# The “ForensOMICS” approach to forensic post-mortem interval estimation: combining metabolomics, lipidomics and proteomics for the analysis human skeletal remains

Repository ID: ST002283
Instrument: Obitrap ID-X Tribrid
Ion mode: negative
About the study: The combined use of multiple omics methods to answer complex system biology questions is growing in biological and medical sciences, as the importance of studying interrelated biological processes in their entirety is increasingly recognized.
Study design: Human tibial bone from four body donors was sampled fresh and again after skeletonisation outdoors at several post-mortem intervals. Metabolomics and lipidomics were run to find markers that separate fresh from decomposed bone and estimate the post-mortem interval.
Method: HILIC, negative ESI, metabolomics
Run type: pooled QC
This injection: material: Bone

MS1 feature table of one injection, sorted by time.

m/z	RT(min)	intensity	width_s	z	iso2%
1003.741	7.49	5.6e4	10	-	-
531.371	7.50	6.3e4	57	-	-
664.526	7.50	4.6e4	5	-	-
473.398	7.51	2.4e5	5	1	-
681.529	7.51	1.6e5	6	1	-
509.375	7.51	8.2e4	5	1	-
821.641	7.52	1.6e5	22	1	-
688.390	7.52	1.4e5	51	-	-
951.695	7.52	1.0e5	6	1	-
959.716	7.52	9.1e4	8	-	-
917.705	7.52	9.0e4	5	1	-
977.719	7.52	9.0e4	9	1	-
968.742	7.52	7.4e4	21	1	-
1050.786	7.52	5.3e4	19	-	-
1004.746	7.52	4.3e4	10	-	-
971.714	7.53	2.2e5	22	1	-
560.347	7.53	7.9e4	31	-	-
943.721	7.53	6.9e4	12	-	-
889.635	7.53	6.8e4	5	1	-
811.604	7.53	5.9e4	5	1	-
795.632	7.53	5.7e4	12	1	-
755.564	7.54	1.6e5	5	1	-
777.546	7.54	1.3e5	5	-	-
803.615	7.54	1.1e5	5	-	-
689.558	7.54	1.1e5	6	1	-
807.559	7.54	8.5e4	10	-	-
944.724	7.54	7.2e4	10	-	-
895.612	7.54	6.1e4	6	1	-
995.767	7.54	5.4e4	17	1	-
776.957	7.56	1.0e5	6	2	-
690.506	7.56	6.4e4	5	-	-
753.548	7.57	1.8e5	14	-	-
775.531	7.57	1.5e5	6	1	-
869.597	7.57	1.2e5	6	1	-
994.759	7.57	8.7e4	15	-	-
835.590	7.57	6.6e4	7	1	-
772.374	7.57	6.6e4	14	-	-
843.518	7.57	6.4e4	4	-	-
687.542	7.57	4.7e4	8	-	-
570.508	7.58	6.7e4	5	1	-
1167.254	7.59	8.2e4	5	1	74
939.535	7.59	4.8e4	6	-	-
1139.279	7.59	4.8e4	4	1	-
1116.257	7.60	2.4e5	5	-	-
1067.850	7.60	5.3e4	5	1	-
871.549	7.61	1.2e5	5	-	-
742.537	7.61	1.1e5	8	-	-
793.537	7.61	6.1e4	4	-	-
865.532	7.61	4.5e4	5	-	-
716.521	7.62	2.1e5	6	1	13
451.309	7.62	1.5e5	281	-	-
801.547	7.62	1.2e5	5	1	-
771.551	7.62	7.9e4	6	1	64
809.572	7.62	7.6e4	5	1	-
921.627	7.62	6.7e4	6	1	-
915.649	7.62	5.6e4	21	1	-
927.668	7.62	5.4e4	9	1	-
869.534	7.62	5.0e4	5	1	-
1170.253	7.62	4.8e4	5	-	-
1181.933	7.63	4.6e4	6	-	-
808.562	7.63	4.3e4	12	-	-
897.565	7.64	1.3e5	8	-	-
766.536	7.64	6.1e4	5	-	-
1093.864	7.64	5.9e4	5	1	-
891.548	7.64	5.9e4	6	-	-
820.556	7.64	5.7e4	7	-	-
720.408	7.64	5.4e4	30	-	-
412.121	7.64	5.0e4	14	-	-
808.634	7.64	4.6e4	6	-	-
898.573	7.65	2.0e5	6	1	12
600.520	7.65	7.3e4	2	-	-
1041.776	7.65	6.8e4	18	1	-
757.558	7.65	6.6e4	6	-	-
965.551	7.65	6.3e4	6	-	-
756.551	7.65	6.2e4	6	-	-
819.552	7.65	5.5e4	5	-	-
797.568	7.66	9.3e4	6	1	-
759.575	7.66	9.1e4	6	-	-
966.560	7.66	7.6e4	5	1	-
773.376	7.66	4.9e4	12	-	-
865.673	7.66	4.5e4	4	-	-
698.583	7.66	4.4e4	4	-	-
820.636	7.67	1.3e5	6	-	-
590.489	7.67	7.0e4	5	1	-
792.573	7.67	5.4e4	5	-	-
566.513	7.68	1.1e5	5	1	-
570.464	7.68	4.6e4	3	-	-
580.493	7.69	1.3e5	6	1	-
833.574	7.69	8.4e4	6	1	-
838.610	7.69	7.0e4	7	-	-
969.695	7.69	6.7e4	20	-	-
833.649	7.70	1.7e5	6	1	25
623.571	7.70	1.2e5	5	1	-
933.700	7.70	1.0e5	9	-	-
582.878	7.70	9.1e4	20	-	-
643.374	7.70	8.7e4	46	-	-
707.592	7.70	8.2e4	6	-	-
1067.793	7.70	7.7e4	14	-	-
609.554	7.70	5.7e4	6	-	-
941.665	7.70	5.3e4	10	-	-
625.550	7.70	5.1e4	3	-	-
1013.723	7.70	4.9e4	6	-	-
840.565	7.70	4.7e4	17	-	-
664.416	7.70	4.4e4	6	-	-
920.706	7.70	4.3e4	4	-	-
579.548	7.70	6.0e4	5	-	-
595.485	7.71	1.7e5	6	1	-
694.491	7.71	1.6e5	7	1	-
578.556	7.71	1.5e5	6	-	-
586.500	7.71	1.3e5	6	-	-
813.622	7.71	5.6e4	9	1	-
960.720	7.71	4.7e4	16	-	-
648.486	7.72	2.0e5	7	1	-
830.685	7.72	1.8e5	5	1	-
712.466	7.72	1.6e5	5	1	-
869.669	7.72	1.0e5	7	1	-
640.466	7.72	9.0e4	6	-	-
936.719	7.72	7.7e4	8	-	-
1068.797	7.72	5.6e4	20	-	-
576.861	7.72	5.3e4	10	-	-
608.501	7.72	4.6e4	6	-	-
656.883	7.72	4.5e4	8	-	-
510.880	7.72	4.5e4	22	-	-
626.534	7.73	2.0e5	7	1	-
748.575	7.73	1.9e5	7	-	-
618.427	7.73	1.7e5	7	1	-
634.471	7.73	1.7e5	6	1	-
514.891	7.73	1.5e5	20	-	-
718.483	7.73	1.5e5	5	1	-
520.908	7.73	1.2e5	20	-	-
690.532	7.73	1.2e5	6	-	-
686.427	7.73	9.6e4	50	-	-
823.589	7.73	9.0e4	7	1	-
587.513	7.73	6.5e4	5	-	-
863.659	7.73	5.9e4	6	-	-
772.592	7.74	1.7e5	6	-	-
616.428	7.74	1.3e5	7	1	-
650.866	7.74	6.2e4	11	-	-
785.590	7.74	5.6e4	10	-	-
786.594	7.74	5.2e4	5	-	-
572.850	7.74	4.4e4	15	-	-
644.545	7.75	1.0e5	5	-	-
845.597	7.76	2.1e5	5	1	-
889.673	7.76	8.5e4	5	1	-
913.585	7.76	6.2e4	5	1	-
695.544	7.77	5.8e4	5	-	-
570.509	7.78	6.9e4	5	-	-
928.668	7.78	4.9e4	5	-	-
935.715	7.79	9.5e4	10	-	-
689.392	7.79	7.2e4	49	-	-
1025.782	7.79	7.1e4	13	1	-
849.606	7.79	7.0e4	11	1	-
927.671	7.79	4.7e4	5	-	-
631.345	7.79	4.5e4	12	-	-
855.594	7.80	1.9e5	5	1	-
833.612	7.80	1.9e5	6	1	-
873.667	7.80	1.1e5	6	1	-
912.681	7.80	8.9e4	32	-	-
923.581	7.80	6.9e4	5	1	-
915.690	7.80	6.9e4	15	1	-
861.605	7.80	6.7e4	9	-	-
961.732	7.80	6.5e4	7	-	-
927.665	7.80	5.1e4	8	-	-
635.571	7.81	5.6e4	7	1	-
792.571	7.81	4.9e4	6	-	-
723.574	7.82	1.1e5	6	1	-
647.535	7.83	7.4e4	6	-	-
1101.012	7.83	6.9e4	5	-	-
877.550	7.83	4.4e4	8	-	-
911.678	7.84	1.3e5	34	-	-
811.592	7.84	7.2e4	7	1	-
1051.798	7.84	7.0e4	19	1	-
953.685	7.85	1.9e5	16	1	-
709.560	7.85	1.8e5	5	1	-
1127.028	7.85	1.1e5	4	-	-
983.846	7.85	9.1e4	5	1	23
748.551	7.85	8.6e4	4	1	43
708.612	7.85	7.0e4	8	1	-
869.760	7.85	6.2e4	5	1	-
1128.015	7.86	2.4e5	4	1	38
747.575	7.86	2.3e5	5	-	-
693.460	7.86	2.0e5	6	1	-
599.478	7.86	1.4e5	4	-	-
967.815	7.86	1.3e5	5	1	-
762.561	7.86	1.1e5	5	-	-
862.638	7.86	1.1e5	6	-	-
1102.005	7.86	1.0e5	5	1	-
730.537	7.86	6.8e4	7	1	-
897.421	7.86	5.5e4	7	-	-
837.607	7.87	2.3e5	5	1	-
583.491	7.87	2.2e5	4	1	-
628.550	7.87	1.5e5	5	1	-
597.427	7.87	1.4e5	4	1	-
829.434	7.87	1.3e5	6	1	-
795.593	7.87	1.2e5	9	-	-
761.447	7.87	1.1e5	6	1	26
618.521	7.87	9.0e4	4	1	-
767.464	7.87	8.8e4	6	1	-
1125.960	7.87	8.0e4	3	1	-
689.448	7.87	7.4e4	7	1	-
605.474	7.87	6.9e4	4	-	-
621.461	7.87	6.7e4	4	-	-
890.640	7.87	6.5e4	5	-	-
835.450	7.87	6.4e4	6	1	-
820.593	7.87	6.3e4	7	-	-
673.461	7.87	5.7e4	6	-	-
601.476	7.87	5.5e4	4	1	-
1015.742	7.87	4.9e4	11	1	-
829.641	7.87	4.7e4	5	-	-
809.647	7.87	4.4e4	5	-	-
545.455	7.89	1.8e5	5	1	-
781.580	7.90	1.7e5	5	1	-
835.662	7.90	1.3e5	5	1	-
857.600	7.90	6.8e4	10	1	-
906.631	7.90	4.9e4	6	-	-
803.563	7.91	1.2e5	5	1	-
661.587	7.91	9.2e4	5	1	-
788.577	7.91	5.3e4	5	-	-
773.376	7.91	4.7e4	10	-	-
808.631	7.91	4.4e4	9	-	-
356.279	7.92	1.1e5	6	1	-
1032.701	7.92	8.1e4	16	-	-
905.705	7.92	4.4e4	23	-	-
604.456	7.93	1.7e5	5	1	-
833.648	7.93	1.2e5	5	1	-
623.451	7.93	1.1e5	10	1	-
895.684	7.95	2.5e5	10	1	22
841.641	7.95	1.9e5	6	1	11
531.440	7.96	4.6e4	6	1	-
1057.713	7.97	2.2e5	14	1	-
1125.702	7.97	6.1e4	13	-	-
1124.727	7.97	4.6e4	5	-	-
815.626	7.98	7.9e4	7	1	-
671.581	7.99	6.5e4	5	-	-
832.564	7.99	6.4e4	9	-	-
695.544	7.99	4.7e4	7	-	-
1176.759	7.99	4.7e4	6	-	-
709.560	8.00	7.4e4	6	1	-
858.579	8.00	6.6e4	9	-	-
847.663	8.00	1.7e5	6	1	24
586.495	8.00	9.7e4	5	1	44
863.623	8.01	1.6e5	18	1	-
1031.697	8.01	1.4e5	16	-	-
909.661	8.01	8.4e4	28	-	-
471.382	8.01	5.2e4	5	1	-
980.704	8.02	2.2e5	19	-	-
607.456	8.02	2.0e5	5	1	-
757.537	8.02	5.0e4	5	-	-
623.535	8.03	1.2e5	5	1	-
818.585	8.03	1.1e5	10	1	23
889.638	8.04	2.0e5	6	1	-
781.579	8.04	1.4e5	5	1	-
844.603	8.04	1.4e5	6	1	24
893.668	8.04	1.0e5	27	-	-
721.560	8.04	9.1e4	5	1	-
696.505	8.04	5.4e4	5	-	-
695.501	8.04	5.3e4	5	-	-
723.576	8.05	2.4e5	5	1	-
571.495	8.05	9.6e4	5	1	37
959.678	8.05	8.2e4	17	-	-
769.578	8.05	6.5e4	6	1	-
750.542	8.05	5.9e4	5	1	-
591.461	8.06	1.8e5	5	1	-
809.575	8.06	1.5e5	5	1	-
581.432	8.06	1.5e5	5	1	-
795.559	8.06	1.2e5	5	1	-
394.261	8.06	1.0e5	47	-	-
598.514	8.06	6.5e4	4	-	-
908.646	8.06	4.9e4	31	-	-
482.331	8.07	8.3e4	19	-	-
816.610	8.07	5.7e4	5	1	-
853.597	8.07	5.2e4	9	-	-
813.622	8.07	4.5e4	10	-	-
831.561	8.07	4.5e4	15	-	-
369.239	8.08	1.1e5	61	1	-
628.550	8.08	1.0e5	6	1	-
943.723	8.08	6.9e4	10	-	-
705.438	8.08	6.4e4	5	1	-
960.679	8.09	5.8e4	20	-	-
700.527	8.09	5.8e4	5	1	-
934.662	8.09	5.6e4	26	-	-
885.565	8.09	5.2e4	6	-	-
583.430	8.09	5.0e4	6	-	-
644.849	8.09	4.5e4	20	-	-
384.933	8.10	1.8e5	48	-	-
995.700	8.10	9.7e4	33	-	-
829.579	8.10	7.3e4	5	1	-
929.682	8.10	6.2e4	11	1	-
817.578	8.11	1.5e5	5	-	-
1041.718	8.11	8.8e4	11	1	-
835.664	8.11	8.1e4	5	1	-
951.667	8.11	5.0e4	13	-	-
1027.703	8.11	4.7e4	19	-	-
944.727	8.11	4.6e4	9	-	-
452.921	8.12	1.7e5	23	-	-
588.895	8.12	7.0e4	21	-	-
589.518	8.12	6.3e4	14	-	-
910.665	8.12	5.9e4	30	-	-
1163.258	8.13	2.1e5	5	1	-
1190.277	8.13	1.5e5	5	1	-
920.691	8.13	1.2e5	18	-	-
811.587	8.13	1.2e5	13	1	-
875.731	8.13	6.6e4	16	1	-
650.866	8.13	5.5e4	22	-	-
1030.724	8.15	5.9e4	18	-	-
374.905	8.16	6.0e4	22	-	-
436.875	8.16	4.9e4	26	-	-
446.904	8.17	1.7e5	23	-	-
664.511	8.17	1.2e5	5	1	-
635.533	8.17	7.2e4	4	1	-
1045.713	8.17	6.9e4	31	-	-
969.745	8.17	6.2e4	21	1	-
527.445	8.17	6.2e4	5	-	-
508.874	8.17	6.1e4	22	-	-
510.879	8.17	5.2e4	21	-	-
853.689	8.17	4.9e4	11	1	-
877.551	8.17	4.8e4	7	1	-
936.680	8.18	1.2e5	23	-	-
582.878	8.18	1.0e5	20	-	-
1019.699	8.18	6.6e4	29	-	-
442.892	8.18	6.2e4	21	-	-
827.580	8.18	5.9e4	5	1	-
368.888	8.18	5.9e4	23	-	-
626.534	8.19	8.1e4	8	1	-
985.694	8.19	7.1e4	34	-	-
756.550	8.19	6.9e4	7	-	-
730.538	8.19	6.7e4	5	1	-
773.376	8.19	4.5e4	16	-	-
903.652	8.19	4.5e4	9	-	-
574.495	8.20	2.0e5	5	1	31
723.576	8.20	2.0e5	6	1	-
801.622	8.20	1.5e5	6	1	-
720.408	8.20	5.7e4	18	-	-
652.511	8.20	4.9e4	5	-	-
601.514	8.21	1.1e5	5	1	-
483.326	8.21	8.4e4	21	1	-
848.667	8.21	6.2e4	10	-	-
783.561	8.21	4.8e4	3	-	-
481.329	8.22	2.0e5	33	-	-
609.344	8.22	1.7e5	5	1	-
1014.708	8.22	1.7e5	6	1	31
931.721	8.22	1.4e5	19	-	-
709.560	8.22	9.9e4	5	1	-
892.654	8.22	8.5e4	7	-	-
933.661	8.22	7.2e4	19	-	-
698.500	8.22	6.9e4	5	1	-
439.282	8.22	4.7e4	20	-	-
874.574	8.23	1.2e5	5	1	-
875.621	8.23	8.4e4	9	1	-
885.565	8.23	5.8e4	5	-	-
925.722	8.23	5.0e4	13	-	-
757.557	8.23	4.6e4	10	-	-
957.736	8.24	1.9e5	9	1	-
817.578	8.24	1.7e5	5	1	-
599.321	8.24	6.4e4	7	-	-
966.617	8.24	4.5e4	5	-	-
805.578	8.25	1.8e5	5	-	-
932.725	8.25	9.6e4	16	-	-
847.664	8.25	9.6e4	8	-	-
873.565	8.25	5.7e4	4	-	-
929.704	8.25	5.0e4	12	-	-
815.637	8.26	1.9e5	8	1	17
494.359	8.26	1.6e5	180	-	-
795.558	8.26	7.2e4	5	1	-
622.539	8.26	6.1e4	7	-	-
1183.950	8.26	4.9e4	3	-	-
799.584	8.28	2.4e5	5	1	42
899.581	8.28	2.4e5	6	-	-
939.600	8.28	1.6e5	5	1	-
893.564	8.28	1.3e5	5	1	-
961.550	8.28	8.8e4	5	1	-
967.568	8.28	7.9e4	6	-	-
575.539	8.28	7.5e4	8	-	-
881.631	8.28	6.9e4	6	-	-
901.639	8.28	6.1e4	6	1	-
986.696	8.28	6.0e4	28	-	-
463.326	8.28	5.1e4	61	-	-
610.539	8.29	2.0e5	9	1	-
835.590	8.29	1.8e5	3	1	-
1095.879	8.29	1.7e5	5	1	-
821.568	8.29	1.0e5	5	1	-
793.597	8.29	9.7e4	6	1	-
968.574	8.29	8.3e4	6	1	-
948.658	8.29	7.9e4	5	1	37
861.581	8.29	7.6e4	5	1	-
743.601	8.29	7.1e4	5	1	-
781.578	8.29	6.5e4	9	-	-
1168.922	8.29	6.3e4	4	1	-
1007.588	8.29	5.9e4	6	-	-
1020.700	8.29	5.4e4	30	-	-
975.674	8.29	5.0e4	19	-	-
589.445	8.29	4.5e4	4	-	-
843.593	8.30	1.3e5	6	1	-
1062.742	8.30	8.8e4	8	1	-
933.582	8.30	7.2e4	5	1	-
907.644	8.30	5.5e4	25	-	-
845.628	8.32	1.5e5	6	1	51
1053.600	8.32	4.8e4	5	1	-
795.632	8.33	1.1e5	5	1	-
549.523	8.33	9.0e4	16	1	-
